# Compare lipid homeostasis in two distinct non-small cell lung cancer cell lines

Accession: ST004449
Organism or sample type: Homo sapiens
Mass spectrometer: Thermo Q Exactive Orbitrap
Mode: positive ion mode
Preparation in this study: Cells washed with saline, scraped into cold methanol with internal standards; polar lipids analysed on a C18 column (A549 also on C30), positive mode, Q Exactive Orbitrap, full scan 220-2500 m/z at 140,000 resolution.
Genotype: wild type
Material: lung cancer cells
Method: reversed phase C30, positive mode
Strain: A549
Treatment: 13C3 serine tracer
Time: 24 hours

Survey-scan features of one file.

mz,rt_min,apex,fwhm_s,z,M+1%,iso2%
1813.4947,20.58,1.5e5,3,1,144,-
881.6591,20.59,1.8e5,13,-,-,-
461.1930,20.59,1.6e5,3,-,-,-
582.5824,20.61,1.4e5,7,-,-,-
519.4046,20.61,1.4e5,5,-,-,-
754.7166,20.62,2.7e5,8,-,-,-
770.7499,20.62,2.6e5,8,-,-,-
490.3844,20.62,1.9e5,8,-,-,-
690.6403,20.62,1.5e5,24,-,-,-
773.7297,20.63,1.7e5,6,-,-,-
860.6889,20.63,1.6e5,9,-,-,-
949.8690,20.65,3.6e5,7,-,-,-
646.6308,20.65,2.0e5,9,-,-,-
1368.2233,20.66,3.2e5,8,1,84,-
1024.9391,20.66,3.2e5,6,-,-,-
607.6126,20.66,2.6e5,5,-,-,-
548.4261,20.66,2.3e5,9,-,-,-
356.2272,20.66,1.4e5,5,-,-,-
239.1486,20.66,1.4e5,29,-,-,-
794.6857,20.68,4.3e5,5,-,-,-
950.8715,20.68,4.1e5,6,1,49,-
606.6094,20.68,3.9e5,5,-,-,-
1006.9816,20.68,2.7e5,7,-,-,-
622.6117,20.68,2.7e5,9,-,-,-
1077.9627,20.68,2.1e5,4,-,-,-
623.6146,20.68,1.8e5,9,-,-,-
795.6888,20.69,3.5e5,4,-,-,-
905.6980,20.69,1.8e5,7,-,-,-
732.5461,20.69,1.8e5,22,-,-,-
668.5836,20.69,1.4e5,9,-,-,-
565.5180,20.71,3.6e5,6,1,42,-
741.5774,20.71,1.8e5,33,-,-,-
991.9447,20.71,1.5e5,9,-,-,-
1665.4607,20.72,2.2e5,15,-,-,-
519.4049,20.72,2.0e5,18,-,-,-
269.2471,20.72,1.4e5,41,-,-,-
774.3569,20.73,4.0e5,5,-,-,-
758.3836,20.73,2.5e5,5,-,-,-
533.5403,20.75,2.0e5,34,-,-,-
1889.5064,20.76,1.9e5,4,-,-,-
